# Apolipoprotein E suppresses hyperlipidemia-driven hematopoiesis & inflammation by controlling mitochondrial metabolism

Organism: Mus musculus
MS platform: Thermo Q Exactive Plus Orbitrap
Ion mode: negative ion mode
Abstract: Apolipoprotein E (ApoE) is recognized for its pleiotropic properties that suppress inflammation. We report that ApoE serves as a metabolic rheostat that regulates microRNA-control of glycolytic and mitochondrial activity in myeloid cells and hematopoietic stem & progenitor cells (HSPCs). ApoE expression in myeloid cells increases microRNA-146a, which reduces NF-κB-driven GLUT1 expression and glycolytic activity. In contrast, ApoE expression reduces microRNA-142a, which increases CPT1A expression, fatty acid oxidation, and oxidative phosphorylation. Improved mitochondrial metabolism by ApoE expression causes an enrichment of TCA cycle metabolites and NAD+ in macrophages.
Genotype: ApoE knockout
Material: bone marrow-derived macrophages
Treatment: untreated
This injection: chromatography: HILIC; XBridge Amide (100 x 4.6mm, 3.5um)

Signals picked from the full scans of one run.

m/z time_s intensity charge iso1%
465.323 182 1.7e5 - -
300.068 182 1.7e5 - -
271.041 182 1.6e5 - -
396.349 182 1.6e5 - -
250.982 182 1.5e5 - -
398.105 182 1.5e5 - -
318.221 182 1.4e5 - -
403.192 182 1.4e5 - -
171.832 182 1.4e5 - -
205.160 182 1.3e5 - -
245.103 182 1.2e5 - -
226.018 182 1.2e5 - -
411.242 182 1.0e5 - -
200.858 182 9.4e4 - -
233.155 183 1.0e6 1 15
208.935 183 9.0e5 - -
252.074 183 8.3e5 - -
393.278 183 6.5e5 - -
188.987 183 6.2e5 - -
214.072 183 5.9e5 - -
341.161 183 5.5e5 - -
279.128 183 5.1e5 - -
390.240 183 5.0e5 - -
221.155 183 4.5e5 - -
262.036 183 4.2e5 - -
437.241 183 4.1e5 - -
234.150 183 4.0e5 - -
361.188 183 3.7e5 - -
229.054 183 3.6e5 - -
325.312 183 3.5e5 - -
297.207 183 3.5e5 - -
210.932 183 3.4e5 - -
165.019 183 2.8e5 - -
785.480 183 2.8e5 - -
169.834 183 2.6e5 - -
481.282 183 2.5e5 - -
275.036 183 2.3e5 - -
367.359 183 2.2e5 - -
321.138 183 2.1e5 - -
463.307 183 2.0e5 - -
321.175 183 1.9e5 - -
302.055 183 1.9e5 - -
359.165 183 1.7e5 - -
344.014 183 1.7e5 - -
136.991 183 1.6e5 - -
371.281 183 1.5e5 - -
138.890 183 1.5e5 - -
399.276 183 1.4e5 - -
385.297 183 1.3e5 - -
357.208 183 1.3e5 - -
267.197 183 1.3e5 - -
439.307 183 1.0e5 - -
445.318 183 1.0e5 - -
347.151 183 1.0e5 - -
299.027 183 9.2e4 - -
437.291 185 3.7e5 - -
405.208 185 3.4e5 - -
365.343 185 2.9e5 - -
416.023 185 2.8e5 - -
339.327 185 2.6e5 - -
391.262 185 2.5e5 - -
413.292 185 2.3e5 - -
311.187 185 2.3e5 - -
325.202 185 2.3e5 - -
365.247 185 2.2e5 - -
307.123 185 2.0e5 - -
235.171 185 1.9e5 - -
343.250 185 1.9e5 - -
417.251 185 1.8e5 - -
248.973 185 1.7e5 - -
357.266 185 1.7e5 - -
417.229 185 1.3e5 - -
349.145 185 1.3e5 - -
226.072 185 1.1e5 - -
447.064 185 8.7e4 - -
235.974 185 8.5e4 - -
415.307 187 1.0e6 1 24
172.992 187 7.6e5 - -
183.005 187 6.0e5 - -
195.070 187 5.8e5 - -
273.171 187 4.2e5 - -
265.112 187 3.5e5 - -
228.019 187 2.6e5 - -
181.160 187 2.5e5 - -
385.260 187 1.9e5 - -
393.230 187 1.9e5 - -
347.187 187 1.8e5 - -
387.276 187 1.7e5 - -
237.150 187 1.7e5 - -
242.034 187 1.6e5 - -
286.130 187 1.6e5 - -
371.245 187 1.6e5 - -
191.108 187 1.5e5 - -
346.029 187 1.4e5 - -
387.312 187 1.4e5 - -
269.086 187 1.3e5 - -
412.343 187 1.3e5 - -
375.275 187 1.1e5 - -
363.327 187 1.1e5 - -
212.057 187 9.1e4 - -
349.205 187 8.8e4 - -
291.145 188 9.5e5 - -
269.176 188 7.8e5 1 15
248.020 188 6.0e5 - -
243.160 188 5.9e5 - -
297.280 188 5.6e5 1 25
283.080 188 5.2e5 - -
162.983 188 4.3e5 - -
212.138 188 4.0e5 - -
200.012 188 2.5e5 - -
359.296 188 2.4e5 - -
389.198 188 2.4e5 - -
357.280 188 2.4e5 - -
345.171 188 2.2e5 - -
293.107 188 2.1e5 - -
369.194 188 2.0e5 - -
167.144 188 1.9e5 - -
355.265 188 1.8e5 - -
259.112 188 1.5e5 - -
283.192 188 1.5e5 - -
348.026 188 1.3e5 - -
251.165 188 1.2e5 - -
351.125 188 1.0e5 - -
311.296 190 9.2e5 - -
239.165 190 8.6e5 1 18
309.280 190 6.8e5 - -
658.519 190 5.7e5 - -
307.265 190 4.8e5 - -
181.054 190 4.0e5 - -
373.260 190 3.6e5 - -
343.213 190 3.5e5 - -
327.181 190 3.3e5 - -
281.143 190 2.6e5 - -
223.134 190 2.2e5 - -
271.119 190 1.8e5 - -
397.333 190 1.7e5 - -
253.076 190 1.5e5 - -
425.219 190 1.5e5 - -
409.224 190 1.4e5 - -
401.292 190 1.3e5 - -
373.046 190 1.1e5 - -
309.102 190 9.6e4 - -
305.249 192 9.2e5 - -
423.153 192 6.7e5 - -
315.182 192 6.5e5 - -
253.145 192 6.5e5 - -
567.538 192 6.1e5 - -
295.264 192 2.9e5 - -
207.103 192 2.5e5 - -
341.198 192 2.1e5 - -
390.269 192 1.8e5 - -
385.224 192 1.6e5 - -
329.270 192 1.5e5 - -
351.182 192 1.2e5 - -
433.225 192 1.2e5 - -
259.082 192 1.2e5 - -
121.039 192 1.1e5 - -
295.086 192 1.0e5 - -
539.505 193 9.3e5 - -
287.106 193 9.0e5 - -
421.143 193 7.4e5 - -
182.021 193 6.4e5 - -
301.217 193 6.2e5 - -
283.281 193 5.5e5 - -
263.169 193 5.0e5 - -
341.270 193 4.8e5 - -
236.097 193 4.7e5 - -
669.439 193 4.4e5 - -
377.237 193 3.9e5 - -
321.132 193 3.5e5 - -
154.064 193 3.5e5 - -
447.135 193 3.0e5 - -
251.096 193 2.9e5 - -
289.103 193 2.8e5 - -
319.241 193 2.8e5 - -
316.213 193 2.5e5 - -
630.488 193 2.5e5 - -
363.252 193 2.4e5 - -
369.302 193 2.4e5 - -
339.291 193 2.1e5 - -
207.139 193 1.9e5 - -
327.163 193 1.8e5 - -
353.307 193 1.7e5 - -
359.244 193 1.7e5 - -
216.015 193 1.6e5 - -
373.224 193 1.1e5 - -
499.292 195 1.0e6 1 27
277.218 195 6.8e5 - -
345.229 195 5.0e5 - -
311.151 195 4.9e5 - -
327.254 195 4.4e5 - -
325.275 195 4.3e5 - -
323.149 195 4.2e5 - -
319.192 195 4.1e5 - -
303.160 195 3.9e5 - -
160.912 195 3.9e5 - -
63.810 195 3.9e5 - -
461.293 195 3.7e5 - -
299.202 195 3.5e5 - -
149.995 195 3.2e5 - -
